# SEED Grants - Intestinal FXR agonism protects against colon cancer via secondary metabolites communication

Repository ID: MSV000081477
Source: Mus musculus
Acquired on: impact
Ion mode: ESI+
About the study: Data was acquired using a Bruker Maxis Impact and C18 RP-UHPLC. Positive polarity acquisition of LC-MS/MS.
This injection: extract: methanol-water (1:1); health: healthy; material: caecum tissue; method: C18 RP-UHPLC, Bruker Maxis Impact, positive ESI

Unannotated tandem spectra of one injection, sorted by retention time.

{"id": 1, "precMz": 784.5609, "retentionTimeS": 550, "ms2": [[115.0777, 31], [117.0899, 100], [157.1239, 23], [233.1717, 56], [331.2056, 46], [350.2170, 32], [389.2615, 39], [447.2944, 52], [503.2491, 28], [505.3416, 46], [506.3409, 32], [563.3870, 36], [679.4669, 78], [737.5148, 25]]}

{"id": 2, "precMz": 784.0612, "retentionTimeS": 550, "ms2": [[175.1305, 93], [184.0757, 36], [233.1750, 66], [389.2521, 71], [446.7236, 34], [447.2968, 52], [448.2946, 35], [505.3374, 100], [563.3821, 45], [621.4191, 54], [623.4334, 35], [679.4634, 43], [680.4862, 41], [737.4904, 60]]}

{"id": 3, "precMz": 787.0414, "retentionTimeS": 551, "ms2": [[117.0925, 10], [184.0749, 16], [233.1786, 7], [237.0078, 5], [389.2481, 10], [447.2971, 11], [448.2967, 7], [505.3305, 18], [506.3449, 12], [563.3808, 16], [679.4651, 14], [737.5001, 11], [739.5128, 6], [787.0411, 100]]}

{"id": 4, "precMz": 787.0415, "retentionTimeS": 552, "ms2": [[117.0933, 8], [140.0726, 7], [175.1318, 14], [184.0713, 26], [233.1796, 7], [313.1948, 7], [447.2975, 20], [505.3295, 8], [506.3337, 10], [563.3765, 18], [564.3834, 13], [679.4597, 13], [737.5096, 9], [787.0392, 100]]}

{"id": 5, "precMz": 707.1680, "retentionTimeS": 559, "ms2": [[184.0693, 8], [225.0469, 18], [284.8195, 8], [300.0657, 7], [355.0760, 8], [356.0733, 15], [357.0728, 10], [358.0710, 12], [359.0200, 8], [361.0264, 10], [363.0228, 8], [431.0939, 10], [622.0213, 8], [707.1664, 100]]}

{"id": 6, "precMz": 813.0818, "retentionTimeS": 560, "ms2": [[117.0930, 51], [175.1357, 90], [184.0740, 94], [215.1731, 51], [233.1744, 45], [389.2560, 61], [447.3011, 82], [487.3312, 46], [505.3386, 88], [563.3832, 86], [621.4216, 100], [679.4587, 68], [737.5041, 58], [795.5411, 73]]}

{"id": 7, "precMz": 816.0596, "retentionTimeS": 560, "ms2": [[175.1353, 13], [184.0770, 8], [389.2532, 17], [447.2945, 21], [505.3330, 9], [561.3669, 9], [563.3837, 14], [564.3876, 8], [622.4232, 17], [679.4487, 10], [680.4750, 9], [737.4946, 8], [795.5226, 9], [816.0621, 100]]}

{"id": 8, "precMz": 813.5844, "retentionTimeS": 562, "ms2": [[117.0907, 63], [157.1203, 45], [175.1369, 53], [184.0767, 44], [389.2509, 77], [447.2924, 100], [503.3283, 35], [505.3347, 37], [563.3802, 71], [621.4196, 43], [622.4208, 40], [679.4589, 69], [680.4609, 36], [737.4946, 50]]}

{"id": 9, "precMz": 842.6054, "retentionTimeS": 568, "ms2": [[157.1250, 45], [175.1337, 70], [389.2520, 54], [390.2540, 48], [447.2936, 74], [487.3142, 62], [505.3402, 100], [563.3774, 83], [564.3775, 44], [621.4180, 88], [679.4600, 50], [680.4680, 43], [737.5141, 85], [795.5381, 43]]}

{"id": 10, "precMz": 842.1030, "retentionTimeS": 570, "ms2": [[117.0923, 48], [175.1315, 58], [233.1746, 90], [313.2036, 34], [331.2083, 33], [389.2529, 54], [447.2920, 100], [505.3454, 65], [563.3866, 77], [621.4150, 70], [679.4647, 57], [737.5021, 46], [738.5027, 45], [795.5370, 39]]}

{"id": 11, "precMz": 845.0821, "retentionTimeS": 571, "ms2": [[175.1356, 7], [331.2094, 6], [389.2507, 13], [447.2907, 10], [448.2914, 8], [505.3392, 20], [563.3785, 17], [564.3757, 7], [621.4122, 11], [680.4608, 6], [737.5092, 11], [795.5430, 9], [796.5536, 6], [845.0815, 100]]}

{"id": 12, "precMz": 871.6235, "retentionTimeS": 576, "ms2": [[117.0904, 100], [233.1753, 67], [389.2542, 54], [447.2944, 99], [505.3433, 87], [563.3801, 38], [564.3798, 84], [621.4204, 70], [679.4705, 84], [680.4527, 41], [737.5154, 73], [738.5105, 69], [795.5515, 58], [796.5399, 42]]}

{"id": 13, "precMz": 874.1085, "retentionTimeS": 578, "ms2": [[117.0927, 7], [175.1317, 7], [186.1245, 9], [389.2554, 11], [447.2987, 15], [448.2981, 8], [505.3352, 9], [563.3788, 8], [621.4206, 8], [679.4666, 7], [737.5098, 15], [795.5462, 7], [853.5833, 8], [874.1053, 100]]}

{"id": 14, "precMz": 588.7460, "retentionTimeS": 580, "ms2": [[184.8904, 42], [313.1949, 32], [331.2035, 38], [375.3120, 31], [389.2572, 61], [400.2523, 35], [438.2907, 66], [438.7777, 31], [447.2948, 100], [505.3308, 98], [533.2510, 32], [563.3780, 43], [583.3940, 44], [586.0562, 35]]}

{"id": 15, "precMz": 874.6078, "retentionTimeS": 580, "ms2": [[115.0730, 7], [117.0907, 9], [175.1317, 17], [291.2169, 7], [389.2457, 9], [447.2935, 21], [563.3802, 17], [621.4202, 19], [679.4583, 16], [680.4622, 9], [737.5012, 18], [738.5172, 7], [795.5452, 8], [874.6058, 100]]}

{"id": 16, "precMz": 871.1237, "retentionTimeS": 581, "ms2": [[117.0930, 75], [175.1312, 51], [233.1743, 81], [389.2550, 61], [447.2959, 40], [505.3386, 24], [563.3756, 100], [564.3809, 28], [621.4241, 31], [622.4375, 34], [679.4626, 67], [737.4998, 43], [738.5095, 24], [795.5642, 36]]}

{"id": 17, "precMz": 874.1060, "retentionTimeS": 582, "ms2": [[117.0920, 8], [157.1220, 6], [389.2541, 7], [447.2951, 11], [505.3351, 10], [563.3765, 19], [621.4125, 16], [622.4270, 10], [679.4558, 8], [737.5054, 13], [795.5469, 12], [796.5504, 7], [853.5825, 6], [874.1049, 100]]}

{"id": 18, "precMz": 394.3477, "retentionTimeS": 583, "ms2": [[94.0684, 2], [133.0931, 2], [134.0966, 10], [138.9930, 1], [153.9353, 1], [189.0146, 2], [191.8882, 1], [243.1036, 1], [251.1688, 4], [315.1639, 1], [322.2525, 17], [323.2591, 8], [324.2648, 1], [394.3450, 100]]}

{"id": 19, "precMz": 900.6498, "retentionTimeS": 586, "ms2": [[99.0827, 28], [117.0898, 47], [389.2563, 52], [447.2939, 66], [487.3315, 29], [563.3845, 56], [621.4256, 100], [622.4210, 45], [679.4607, 63], [680.4590, 41], [737.4995, 56], [738.5082, 32], [795.5507, 38], [854.5980, 32]]}

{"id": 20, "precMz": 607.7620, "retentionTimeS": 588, "ms2": [[175.1320, 28], [233.1760, 23], [313.1911, 23], [331.2112, 28], [389.2514, 63], [400.2669, 26], [409.2699, 70], [429.2849, 28], [438.2878, 38], [447.2920, 100], [448.2900, 26], [505.3332, 57], [506.3374, 51], [563.3784, 63]]}

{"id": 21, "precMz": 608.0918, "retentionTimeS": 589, "ms2": [[175.1288, 22], [178.8998, 24], [313.2109, 24], [331.2045, 31], [380.7439, 27], [389.2459, 69], [400.2625, 30], [438.2813, 43], [447.2883, 53], [448.2954, 35], [505.3330, 100], [525.3590, 29], [563.3773, 60], [564.3825, 31]]}

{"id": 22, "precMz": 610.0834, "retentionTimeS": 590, "ms2": [[117.0895, 9], [274.9958, 8], [313.1963, 12], [314.1970, 9], [331.2076, 17], [371.2422, 9], [389.2516, 16], [409.2632, 9], [447.2946, 21], [483.3405, 8], [503.3163, 10], [554.3594, 9], [563.3916, 15], [610.0820, 100]]}

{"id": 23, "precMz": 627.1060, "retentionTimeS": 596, "ms2": [[117.0913, 16], [291.2029, 15], [389.2491, 38], [409.2750, 16], [438.2859, 15], [447.2940, 100], [467.3144, 20], [496.3286, 18], [505.3400, 62], [506.3422, 18], [563.3724, 69], [621.4206, 34], [622.4312, 30], [624.0415, 66]]}

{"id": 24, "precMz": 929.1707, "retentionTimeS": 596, "ms2": [[117.0923, 38], [175.1313, 61], [389.2511, 43], [447.3010, 30], [505.3436, 71], [563.3755, 54], [565.3889, 27], [621.4182, 86], [679.4544, 63], [737.5063, 100], [793.5225, 34], [795.5338, 49], [853.5812, 48], [912.6294, 44]]}

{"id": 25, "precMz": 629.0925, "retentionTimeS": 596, "ms2": [[117.0923, 10], [154.0842, 9], [331.2132, 11], [389.2573, 16], [409.2709, 15], [447.2951, 23], [505.3315, 14], [506.3477, 12], [554.8767, 10], [563.3756, 21], [564.3860, 8], [621.4200, 33], [622.4175, 10], [629.0945, 100]]}

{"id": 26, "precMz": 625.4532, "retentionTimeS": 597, "ms2": [[233.1724, 3], [409.2653, 5], [413.9810, 3], [447.2953, 6], [455.9835, 5], [477.9921, 5], [505.3429, 6], [540.0082, 13], [541.0049, 6], [558.0173, 6], [563.3837, 4], [621.4141, 7], [622.0307, 100], [623.0331, 43]]}

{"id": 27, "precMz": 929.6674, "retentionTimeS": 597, "ms2": [[117.0909, 100], [175.1344, 62], [215.1637, 34], [389.2514, 58], [447.2934, 42], [505.3349, 67], [563.3776, 96], [621.4199, 56], [622.4184, 41], [679.4625, 44], [737.4995, 54], [795.5366, 55], [853.5789, 82], [911.6323, 33]]}

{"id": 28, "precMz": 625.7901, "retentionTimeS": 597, "ms2": [[331.2085, 4], [389.2510, 8], [409.2675, 4], [429.2779, 4], [447.2970, 14], [503.3124, 4], [505.3355, 6], [540.0065, 5], [541.0143, 8], [563.3812, 7], [621.4182, 7], [622.0312, 30], [623.0341, 100], [624.0326, 18]]}

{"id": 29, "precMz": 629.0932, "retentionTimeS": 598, "ms2": [[117.0898, 11], [313.1988, 19], [342.2233, 12], [389.2528, 14], [429.2823, 15], [447.2873, 17], [467.3060, 11], [496.3377, 12], [505.3348, 27], [506.3432, 12], [563.3839, 14], [621.4116, 18], [622.4197, 12], [629.0923, 100]]}

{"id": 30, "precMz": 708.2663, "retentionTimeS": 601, "ms2": [[333.0547, 3], [433.1139, 4], [435.1235, 3], [611.1693, 4], [651.2096, 17], [652.2210, 5], [667.2385, 100], [668.2467, 25], [669.2337, 62], [670.2355, 15], [671.2249, 5], [685.2404, 8], [686.2601, 4], [687.2520, 7]]}

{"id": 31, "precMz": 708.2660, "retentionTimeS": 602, "ms2": [[176.0656, 6], [184.8871, 9], [320.8753, 7], [347.0612, 7], [371.1710, 6], [433.1085, 7], [533.2198, 7], [611.1711, 9], [653.2139, 10], [667.2386, 100], [668.2525, 27], [669.2346, 60], [671.2352, 7], [685.2327, 10]]}

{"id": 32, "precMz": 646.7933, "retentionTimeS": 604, "ms2": [[331.2141, 49], [342.2177, 28], [364.2281, 30], [389.2553, 41], [390.2503, 31], [409.2687, 46], [447.2892, 100], [448.2943, 90], [496.8365, 30], [505.3377, 53], [506.3325, 46], [563.3779, 70], [564.3829, 52], [621.4290, 91]]}

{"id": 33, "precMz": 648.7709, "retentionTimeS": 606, "ms2": [[389.2499, 22], [409.2619, 17], [429.2772, 10], [447.2891, 26], [448.2963, 11], [496.3228, 9], [496.8304, 10], [505.3383, 17], [506.3447, 9], [525.3533, 12], [563.3857, 15], [564.3714, 10], [621.4140, 22], [648.7740, 100]]}

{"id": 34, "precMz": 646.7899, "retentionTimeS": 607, "ms2": [[117.0915, 39], [233.1775, 32], [313.1997, 38], [371.2406, 28], [389.2511, 53], [409.2679, 27], [438.2869, 39], [438.7907, 32], [447.2940, 100], [467.3068, 37], [505.3372, 81], [525.3502, 28], [563.3824, 38], [621.4189, 49]]}

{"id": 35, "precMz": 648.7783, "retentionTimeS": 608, "ms2": [[313.2025, 20], [342.2182, 15], [380.2460, 28], [389.2541, 27], [409.7708, 18], [438.2863, 15], [447.2897, 24], [505.3333, 21], [506.3368, 11], [525.3520, 12], [554.3700, 14], [563.3773, 33], [621.4281, 29], [648.7755, 100]]}

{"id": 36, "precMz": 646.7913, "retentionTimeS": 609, "ms2": [[157.1216, 57], [331.2035, 44], [380.2438, 73], [389.2506, 100], [390.2572, 36], [409.2674, 50], [438.2899, 54], [438.7955, 45], [447.2952, 77], [505.3396, 87], [506.3376, 37], [563.3771, 96], [621.4247, 99], [622.4435, 38]]}

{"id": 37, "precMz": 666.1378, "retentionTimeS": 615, "ms2": [[175.1335, 31], [176.1347, 25], [233.1742, 34], [313.2036, 32], [331.2080, 31], [389.2520, 54], [409.2695, 37], [438.2906, 71], [447.2967, 69], [467.3063, 32], [505.3356, 100], [506.3350, 23], [563.3715, 62], [621.4188, 74]]}

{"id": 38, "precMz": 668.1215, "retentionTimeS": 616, "ms2": [[255.1552, 14], [313.2024, 22], [351.2277, 16], [389.2494, 33], [409.2674, 13], [438.2844, 16], [447.2956, 33], [505.3331, 18], [525.3464, 14], [563.3766, 27], [621.4165, 18], [622.0405, 16], [661.4348, 13], [668.1243, 100]]}

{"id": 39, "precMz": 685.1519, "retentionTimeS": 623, "ms2": [[117.0913, 35], [157.1049, 46], [389.2578, 78], [409.7726, 42], [438.7910, 47], [447.2959, 100], [505.3375, 61], [516.8516, 44], [525.8561, 39], [563.3795, 67], [621.4202, 57], [670.4542, 44], [679.4604, 50], [680.4628, 42]]}

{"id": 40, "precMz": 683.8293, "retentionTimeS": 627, "ms2": [[117.0907, 74], [175.1317, 38], [233.1725, 38], [313.1976, 43], [389.2504, 77], [409.2738, 37], [447.2962, 98], [448.2939, 43], [467.3063, 46], [505.3334, 86], [563.3748, 52], [621.4216, 100], [622.4241, 36], [679.4606, 90]]}

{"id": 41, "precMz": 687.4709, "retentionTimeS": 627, "ms2": [[117.0898, 9], [389.2520, 23], [409.2675, 14], [438.2902, 9], [447.2915, 24], [467.3279, 9], [496.3365, 10], [505.3338, 20], [506.3398, 7], [525.3423, 9], [563.3798, 16], [621.4156, 12], [679.4607, 26], [687.4722, 100]]}

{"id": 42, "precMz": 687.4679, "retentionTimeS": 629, "ms2": [[313.1969, 15], [380.2457, 23], [389.2557, 29], [409.2589, 20], [447.2986, 35], [467.3131, 23], [467.8069, 14], [505.3409, 25], [525.3508, 15], [563.3738, 21], [621.4246, 32], [622.4237, 15], [679.4645, 25], [687.4675, 100]]}

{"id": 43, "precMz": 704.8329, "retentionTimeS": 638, "ms2": [[117.0902, 69], [175.1311, 32], [313.2035, 50], [389.2509, 60], [438.2959, 34], [438.7880, 38], [447.2967, 100], [467.3093, 41], [496.3265, 43], [505.3322, 65], [525.8583, 35], [563.3839, 47], [621.4158, 55], [679.4614, 74]]}

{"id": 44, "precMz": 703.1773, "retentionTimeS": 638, "ms2": [[117.0924, 58], [157.1246, 44], [175.1313, 58], [233.1723, 56], [331.2111, 37], [389.2522, 48], [438.2916, 54], [438.7942, 37], [447.2932, 81], [505.3315, 90], [563.3760, 100], [621.4225, 51], [679.4622, 94], [680.4656, 37]]}

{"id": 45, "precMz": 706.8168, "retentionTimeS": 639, "ms2": [[380.7458, 16], [389.2520, 25], [409.2709, 34], [409.7665, 17], [447.2995, 28], [467.3147, 24], [496.3398, 25], [505.3408, 21], [525.3517, 30], [563.3854, 25], [621.4180, 27], [679.4693, 40], [680.4682, 27], [706.8164, 100]]}

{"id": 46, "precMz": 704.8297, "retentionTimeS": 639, "ms2": [[117.0909, 58], [175.1334, 88], [186.1255, 52], [389.2496, 71], [409.2648, 76], [438.2863, 96], [447.2964, 85], [467.3088, 84], [496.3273, 48], [505.3325, 99], [563.3773, 100], [621.4289, 60], [679.4677, 80], [680.4702, 50]]}

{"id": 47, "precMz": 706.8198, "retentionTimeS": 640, "ms2": [[233.1762, 15], [389.2512, 18], [409.2651, 21], [409.7838, 15], [438.2957, 16], [438.7820, 17], [447.2926, 26], [467.3060, 19], [496.3253, 22], [505.3330, 21], [563.3761, 20], [607.3959, 21], [679.4627, 36], [706.8143, 100]]}

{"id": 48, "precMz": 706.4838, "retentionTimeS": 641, "ms2": [[389.2517, 17], [409.2621, 20], [438.2878, 12], [447.2924, 19], [495.2671, 30], [505.3371, 13], [551.3273, 25], [563.3816, 14], [607.3904, 22], [621.4175, 11], [663.4572, 20], [664.4577, 11], [679.4611, 22], [706.4835, 100]]}

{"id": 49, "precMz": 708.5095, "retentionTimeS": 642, "ms2": [[439.2043, 22], [495.2661, 92], [496.2670, 28], [551.3274, 84], [552.3288, 34], [553.3304, 7], [607.3898, 100], [608.3970, 39], [609.3992, 9], [663.4543, 64], [664.4568, 29], [706.1478, 58], [706.4839, 89], [706.8173, 40]]}

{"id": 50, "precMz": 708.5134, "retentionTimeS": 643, "ms2": [[439.2012, 22], [440.2120, 7], [495.2668, 91], [496.2705, 30], [551.3303, 100], [552.3330, 33], [607.3903, 88], [608.3954, 36], [609.4014, 9], [663.4555, 51], [664.4609, 20], [706.1449, 10], [706.4806, 33], [706.8164, 20]]}

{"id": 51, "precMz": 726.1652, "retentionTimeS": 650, "ms2": [[117.0901, 36], [215.1653, 17], [255.1613, 36], [389.2494, 23], [409.2683, 46], [409.7729, 21], [438.2887, 37], [438.7782, 19], [447.2874, 21], [467.3104, 43], [505.3326, 26], [621.4220, 36], [679.4671, 20], [726.1638, 100]]}

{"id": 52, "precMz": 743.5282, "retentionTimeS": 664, "ms2": [[117.0914, 52], [233.1768, 76], [438.2910, 45], [447.2978, 55], [467.3151, 61], [496.3320, 51], [505.3333, 80], [525.3457, 51], [563.3762, 100], [564.3803, 45], [621.4185, 65], [679.4741, 64], [699.4969, 43], [737.5063, 78]]}

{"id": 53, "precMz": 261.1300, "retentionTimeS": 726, "ms2": [[107.0679, 9], [119.0278, 11], [136.0767, 7], [136.0961, 11], [150.1178, 8], [162.0740, 8], [171.0854, 9], [173.0924, 11], [177.1145, 11], [178.1663, 9], [202.1111, 7], [204.1139, 7], [216.1377, 11], [261.1308, 100]]}

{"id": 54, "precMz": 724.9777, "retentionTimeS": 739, "ms2": [[562.0037, 5], [582.0164, 14], [602.0156, 8], [681.9557, 14], [683.9507, 18], [684.9394, 3], [685.9539, 8], [701.9601, 100], [702.9625, 18], [703.9579, 40], [704.9592, 5], [711.9556, 14], [713.9563, 4], [724.9769, 4]]}

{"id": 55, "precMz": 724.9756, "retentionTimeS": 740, "ms2": [[560.9935, 3], [582.0166, 16], [602.0219, 9], [637.9547, 3], [681.9513, 10], [683.9524, 21], [685.9462, 7], [701.9594, 100], [702.9630, 9], [703.9583, 38], [704.9542, 5], [711.9587, 14], [713.9490, 6], [724.9703, 6]]}

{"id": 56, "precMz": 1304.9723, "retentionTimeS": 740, "ms2": [[683.9537, 19], [685.9473, 9], [701.9631, 100], [702.9609, 14], [703.9607, 34], [704.9552, 6], [711.9587, 10], [713.9550, 4], [1304.9818, 15]]}

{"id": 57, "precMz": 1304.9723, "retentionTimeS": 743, "ms2": [[622.0334, 3], [683.9479, 18], [685.9574, 7], [701.9624, 100], [702.9622, 13], [703.9632, 40], [704.9689, 4], [711.9551, 9], [713.9591, 6], [1304.9696, 16]]}
